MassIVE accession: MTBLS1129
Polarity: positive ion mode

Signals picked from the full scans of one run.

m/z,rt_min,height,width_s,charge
893.556,8.17,3.2e3,37,1
679.536,8.18,8.9e3,11,1
913.527,8.18,5.7e3,19,-
383.204,8.20,9.0e3,23,-
365.303,8.20,3.9e3,3,-
590.453,8.21,1.7e4,4,1
612.434,8.21,1.0e4,4,1
293.283,8.22,4.0e3,3,1
351.289,8.23,1.4e4,2,1
681.574,8.23,4.9e3,4,1
350.279,8.23,4.3e3,3,-
149.931,8.23,3.0e3,100,-
365.198,8.23,5.2e3,3,1
421.233,8.23,3.2e3,47,-
451.317,8.24,2.3e4,3,1
744.576,8.24,3.6e3,6,-
651.564,8.24,5.6e3,4,1
163.098,8.24,3.2e3,6,-
354.288,8.25,6.7e3,3,-
748.525,8.25,5.0e3,22,-
399.250,8.25,3.3e3,36,-
496.377,8.25,3.0e3,3,-
194.153,8.26,1.6e4,106,-
354.283,8.27,7.5e3,69,-
719.628,8.28,1.2e4,3,1
749.538,8.29,2.7e3,3,-
319.297,8.30,3.9e3,3,-
336.326,8.30,2.1e4,3,1
494.566,8.32,8.2e3,3,1
568.428,8.32,6.7e3,3,1
230.141,8.32,2.9e3,5,-
428.335,8.33,8.4e3,24,1
460.269,8.33,2.6e3,21,-
280.098,8.33,4.3e3,2,-
149.081,8.34,5.1e3,59,-
384.311,8.34,3.0e3,21,-
190.107,8.34,2.7e3,63,-
516.388,8.34,5.1e3,25,-
217.104,8.35,7.7e3,8,-
791.571,8.35,3.3e3,7,-
749.530,8.35,2.7e3,18,-
247.167,8.36,5.4e3,57,1
568.566,8.36,2.7e3,4,1
280.095,8.37,4.4e3,12,-
312.092,8.37,4.1e3,4,1
341.304,8.38,1.0e4,3,1
812.554,8.38,5.9e3,6,-
610.577,8.38,3.9e3,4,1
790.567,8.39,8.2e3,11,-
633.145,8.39,6.0e3,2,1
371.102,8.39,2.7e3,3,-
633.151,8.40,6.8e3,3,1
355.068,8.40,3.4e3,2,1
425.214,8.40,6.6e3,60,-
164.118,8.40,2.8e3,45,-
248.055,8.41,3.8e3,22,-
856.577,8.42,2.8e3,22,-
229.139,8.43,8.6e3,18,-
261.130,8.43,7.6e3,79,-
177.113,8.43,2.6e3,88,-
299.139,8.44,4.1e3,3,1
230.141,8.44,3.1e3,9,-
217.107,8.45,7.5e3,2,-
820.610,8.45,4.7e3,3,-
762.590,8.45,8.9e3,33,-
220.026,8.45,4.7e3,3,-
776.584,8.46,9.7e3,3,1
357.137,8.46,7.8e3,80,1
846.537,8.46,2.6e3,11,-
189.113,8.46,3.6e3,79,-
732.558,8.47,2.1e4,4,1
737.515,8.48,6.0e3,4,1
229.142,8.48,8.8e3,10,-
915.539,8.48,2.8e3,12,1
835.600,8.48,2.7e3,14,-
693.490,8.50,1.1e4,4,1
284.296,8.51,1.5e4,2,-
312.327,8.51,8.1e3,2,-
280.096,8.51,6.7e3,12,-
167.993,8.51,4.6e3,3,-
366.373,8.51,4.5e3,2,-
382.317,8.51,3.5e3,21,1
132.055,8.51,3.3e3,1,-
649.462,8.51,2.1e4,4,1
359.241,8.51,5.8e3,71,-
236.073,8.51,5.5e3,32,-
441.354,8.51,4.7e3,3,1
672.537,8.51,2.7e3,4,1
471.332,8.52,4.6e3,79,-
718.539,8.52,3.8e3,16,1
721.645,8.52,3.7e3,3,1
383.278,8.52,4.6e3,8,-
740.520,8.52,3.1e3,15,-
708.505,8.53,1.9e4,11,-
584.488,8.53,7.2e3,4,1
628.510,8.53,4.6e3,4,1
473.361,8.53,9.3e3,4,1
512.427,8.53,8.4e3,4,1
540.460,8.53,7.0e3,4,1
686.436,8.53,3.2e3,14,1
522.597,8.54,1.1e4,4,1
427.303,8.54,7.0e3,27,-
709.510,8.55,7.4e3,12,-
607.389,8.55,2.6e3,9,-
685.435,8.58,8.1e3,13,-
889.525,8.58,4.6e3,15,-
820.524,8.58,4.3e3,14,-
663.452,8.58,2.1e4,12,-
766.536,8.58,5.9e3,12,-
782.851,8.59,6.3e3,10,-
413.474,8.60,2.2e4,2,-
149.023,8.60,1.4e4,3,-
744.554,8.60,8.7e3,12,1
429.241,8.60,8.5e3,3,1
167.032,8.60,4.4e3,3,-
121.028,8.60,4.3e3,4,-
638.605,8.61,3.3e3,3,1
526.517,8.62,3.2e3,7,1
248.055,8.66,4.3e3,15,1
401.340,8.66,4.2e3,3,1
872.535,8.66,4.3e3,14,1
726.562,8.66,3.6e3,4,-
234.040,8.67,2.2e4,148,-
459.301,8.68,1.2e4,3,1
220.023,8.68,6.0e3,32,-
403.238,8.68,4.2e3,3,1
481.284,8.68,3.8e3,3,1
270.279,8.68,3.2e3,4,-
504.356,8.69,4.1e3,3,1
792.585,8.71,2.6e3,9,1
235.043,8.71,3.2e3,134,-
229.142,8.72,7.7e3,3,-
149.081,8.74,4.9e3,114,-
236.070,8.76,4.0e3,4,-
338.673,8.76,2.3e4,2,1
270.279,8.76,3.4e3,8,-
282.277,8.76,3.3e3,4,1
303.304,8.77,5.3e3,3,1
229.139,8.77,7.7e3,12,-
383.204,8.77,3.9e3,26,-
550.628,8.80,7.2e3,5,1
166.106,8.81,6.3e3,66,-
788.555,8.81,4.3e3,10,-
538.348,8.81,2.8e3,3,-
766.573,8.81,9.1e3,11,1
236.070,8.84,3.7e3,3,-
312.324,8.85,1.4e4,4,1
236.073,8.86,3.4e3,3,-
441.297,8.87,6.0e3,8,1
806.564,8.88,1.8e4,15,1
419.313,8.88,4.9e3,6,1
732.552,8.92,1.9e4,15,1
754.533,8.92,8.3e3,15,1
220.026,8.93,5.5e3,4,-
166.107,8.93,5.0e3,3,-
520.508,8.96,1.6e4,6,1
560.500,8.97,9.0e3,6,1
209.202,9.00,1.6e4,2,-
284.296,9.00,1.6e4,2,-
393.212,9.00,7.2e3,1,-
310.310,9.00,5.3e3,1,-
133.064,9.00,3.1e3,7,-
382.315,9.00,3.0e3,2,-
264.268,9.00,2.7e3,2,-
220.026,9.01,5.6e3,2,-
236.073,9.01,3.3e3,6,-
734.562,9.02,2.7e3,16,-
494.314,9.02,2.7e3,14,-
147.930,9.02,2.7e3,35,-
759.571,9.03,2.1e4,26,-
226.157,9.05,3.5e3,24,-
220.023,9.05,5.0e3,12,-
236.073,9.13,3.2e3,3,-
220.026,9.16,4.8e3,5,-
270.279,9.19,3.8e3,3,-
220.026,9.21,4.9e3,3,-
229.142,9.23,6.3e3,3,-
236.073,9.23,3.3e3,8,-
102.091,9.24,3.2e3,31,-
236.070,9.25,3.5e3,4,-
229.139,9.26,6.1e3,14,-
220.023,9.26,5.2e3,7,-
366.372,9.32,2.9e3,3,1
220.026,9.34,4.8e3,4,-
248.059,9.45,3.2e3,2,-
429.370,9.47,5.3e3,4,1
229.142,9.48,6.4e3,3,-
209.203,9.50,1.8e4,2,-
280.100,9.50,9.1e3,2,-
310.312,9.50,7.8e3,1,-
141.001,9.50,6.4e3,1,-
167.995,9.50,4.2e3,2,-
316.933,9.50,3.3e3,3,-
229.139,9.52,7.7e3,9,-
807.568,9.52,3.0e3,31,-
809.585,9.54,2.8e3,40,-
569.364,9.57,6.6e3,4,1
553.628,9.58,4.8e3,2,-
248.059,9.60,3.6e3,3,-
810.594,9.65,2.6e3,8,-
236.070,9.69,4.6e3,7,-
229.139,9.70,7.7e3,5,-
620.441,9.70,4.5e3,5,-
248.055,9.70,3.4e3,8,-
236.073,9.74,4.6e3,31,-
429.372,9.77,4.7e3,6,-
229.139,9.78,8.0e3,3,-
229.142,9.80,8.0e3,4,-
220.026,9.81,5.6e3,22,-
220.023,9.85,5.4e3,6,1
164.118,9.86,3.0e3,50,-
229.139,9.88,8.4e3,2,1
884.603,9.89,3.7e3,7,1
415.357,9.91,4.5e3,3,-
416.364,9.91,9.9e3,5,1
431.351,9.91,3.0e3,4,-
453.332,9.92,3.0e3,4,1
738.546,9.96,4.7e3,6,1
209.202,10.00,1.7e4,1,-
332.332,10.00,1.0e4,1,-
310.312,10.00,7.8e3,1,-
393.213,10.00,6.9e3,3,-
132.055,10.00,5.1e3,2,-
141.000,10.00,4.7e3,1,-
316.929,10.00,4.2e3,2,-
346.257,10.00,3.5e3,2,-
318.929,10.00,2.9e3,3,-
229.139,10.01,1.0e4,14,-
217.104,10.01,1.1e4,83,-
532.383,10.01,8.8e3,41,-
136.021,10.01,4.7e3,170,-
248.055,10.01,3.7e3,17,-
758.567,10.02,7.5e3,19,-
236.073,10.02,5.3e3,21,-
247.167,10.03,2.7e3,35,1
428.335,10.03,2.8e3,26,-
164.116,10.04,2.9e3,3,-
538.341,10.08,3.3e3,51,-
110.071,10.10,5.3e3,146,-
641.513,10.10,2.7e3,8,1
220.023,10.12,5.3e3,3,-
722.554,10.13,5.2e3,5,1
533.386,10.13,2.7e3,40,-
248.055,10.15,3.6e3,6,-
220.026,10.17,5.5e3,2,-
230.141,10.17,3.0e3,7,-
832.580,10.18,7.9e3,20,-
518.492,10.18,4.3e3,4,1
558.484,10.19,6.4e3,4,1
492.476,10.19,2.9e3,4,1
218.151,10.19,2.8e3,21,-
810.598,10.20,7.7e3,21,-
833.584,10.20,3.7e3,21,-
229.139,10.22,8.5e3,6,-
615.496,10.22,2.6e3,7,1
248.055,10.23,3.4e3,3,1
445.367,10.23,6.9e3,4,1
229.142,10.24,9.0e3,8,-
230.144,10.25,2.7e3,3,-
279.092,10.28,1.0e4,5,-
185.115,10.31,7.2e3,43,-
139.988,10.33,6.0e3,2,-
236.073,10.37,5.7e3,11,-
538.348,10.39,2.7e3,4,-
229.139,10.41,8.4e3,4,-
229.142,10.42,8.4e3,8,-
220.023,10.43,4.6e3,2,-
248.055,10.47,3.4e3,6,-
235.043,10.47,3.0e3,22,-
220.026,10.47,5.3e3,14,1
164.119,10.49,4.1e3,13,-
137.107,10.49,3.9e3,140,-
167.154,10.49,3.6e3,2,-
123.091,10.50,1.3e4,140,-
162.102,10.50,3.8e3,145,-
152.118,10.50,3.2e3,12,-
338.344,10.50,1.2e4,1,1
312.327,10.50,9.3e3,3,-
310.312,10.50,8.8e3,1,-
316.932,10.50,4.2e3,2,-
279.092,10.51,1.2e4,11,-
138.103,10.51,1.0e4,13,-
230.138,10.51,4.2e3,4,-
191.129,10.51,2.9e3,11,-
190.107,10.51,2.7e3,62,-
111.091,10.51,1.6e4,10,1
166.107,10.51,1.1e4,16,-
150.102,10.51,7.4e3,11,-
109.076,10.51,5.4e3,144,-
100.112,10.51,4.7e3,12,-
274.273,10.51,3.8e3,4,-
125.084,10.52,2.3e4,142,-
97.076,10.53,6.6e3,15,-
125.084,10.56,1.4e4,3,-
724.569,10.56,5.0e3,3,-
663.494,10.57,4.9e3,3,-
437.193,10.58,8.1e3,3,-
614.547,10.58,5.3e3,3,-
636.531,10.58,3.7e3,2,-
158.964,10.58,2.3e4,3,-
361.235,10.58,1.4e4,2,-
359.239,10.58,9.9e3,3,-
121.966,10.58,9.2e3,2,-
881.755,10.58,8.8e3,2,1
301.075,10.58,6.2e3,3,-
326.875,10.58,5.9e3,3,-
254.141,10.58,5.6e3,2,-
123.963,10.58,4.5e3,2,-
441.297,10.58,4.3e3,3,-
425.215,10.58,3.9e3,3,-
908.775,10.58,3.4e3,3,1
447.904,10.58,3.0e3,2,-
693.542,10.58,2.9e3,3,1
605.439,10.58,2.8e3,3,-
316.931,10.58,2.8e3,3,-
561.412,10.58,2.7e3,3,-
106.059,10.59,1.8e4,1,-
165.112,10.59,1.8e4,3,-
713.441,10.59,1.0e4,2,1
148.087,10.59,7.2e3,15,-
189.113,10.59,5.8e3,9,-
421.208,10.59,3.5e3,2,-
177.114,10.59,3.1e3,58,-
204.124,10.59,2.7e3,14,-
261.130,10.59,2.3e4,4,-
524.274,10.59,1.8e4,1,-
880.582,10.59,8.0e3,1,-
163.098,10.59,7.5e3,8,-
213.114,10.59,3.7e3,1,-
723.495,10.60,2.2e4,2,-
823.534,10.60,2.1e4,3,-
858.591,10.60,2.1e4,2,1
305.158,10.60,2.0e4,2,-
818.598,10.60,1.7e4,2,-
749.512,10.60,1.7e4,1,-
721.476,10.60,1.6e4,2,1
432.168,10.60,1.6e4,1,-
884.602,10.60,1.4e4,1,1
309.089,10.60,1.4e4,1,-
437.234,10.60,1.3e4,1,-
393.209,10.60,1.3e4,1,-
709.583,10.60,9.3e3,1,-
306.892,10.60,6.6e3,5,-
703.844,10.60,2.3e4,1,-
842.521,10.60,1.9e4,1,1
198.940,10.60,1.9e4,1,-
492.813,10.60,1.5e4,2,-
784.867,10.60,1.3e4,2,-
453.784,10.60,1.3e4,2,-
257.939,10.60,1.2e4,3,-
860.616,10.60,1.2e4,2,1
268.060,10.60,7.8e3,2,-
218.911,10.60,6.4e3,2,-
784.069,10.60,6.1e3,1,-
803.525,10.60,6.0e3,2,-
788.039,10.60,5.6e3,2,-
386.760,10.61,2.3e4,2,2
728.528,10.61,2.3e4,2,-
321.210,10.61,2.2e4,2,-
403.755,10.61,2.1e4,1,-
689.559,10.61,2.1e4,2,1
385.277,10.61,2.1e4,2,-
751.051,10.61,2.0e4,1,1
425.784,10.61,1.9e4,2,-
463.741,10.61,1.9e4,2,2
390.765,10.61,1.8e4,2,2
702.544,10.61,1.8e4,2,-
764.059,10.61,1.8e4,1,1
763.608,10.61,1.7e4,2,-
603.534,10.61,1.7e4,2,-
426.319,10.61,1.7e4,2,-
362.238,10.61,1.6e4,1,-
779.051,10.61,1.5e4,1,2
477.756,10.61,1.5e4,2,-
410.760,10.61,1.5e4,2,2
361.271,10.61,1.4e4,2,-
364.258,10.61,1.3e4,2,-
750.046,10.61,1.3e4,1,-
490.815,10.61,1.3e4,2,-
404.787,10.61,1.3e4,2,-
380.268,10.61,1.3e4,2,-
748.597,10.61,1.3e4,2,-
797.628,10.61,1.2e4,2,-
611.537,10.61,1.2e4,2,1
738.531,10.61,1.2e4,2,-
331.842,10.61,1.1e4,9,-
383.789,10.61,1.1e4,2,-
805.063,10.61,9.4e3,2,-
405.788,10.61,9.4e3,2,2
716.518,10.61,9.4e3,2,-
384.273,10.61,9.3e3,2,-
423.770,10.61,9.0e3,2,-
476.309,10.61,8.8e3,3,-
422.226,10.61,8.2e3,3,-
701.554,10.61,7.2e3,2,-
721.581,10.61,7.1e3,2,-
700.527,10.61,7.0e3,2,-
416.782,10.61,6.5e3,2,-
360.220,10.61,6.4e3,1,-
544.335,10.61,6.3e3,2,-
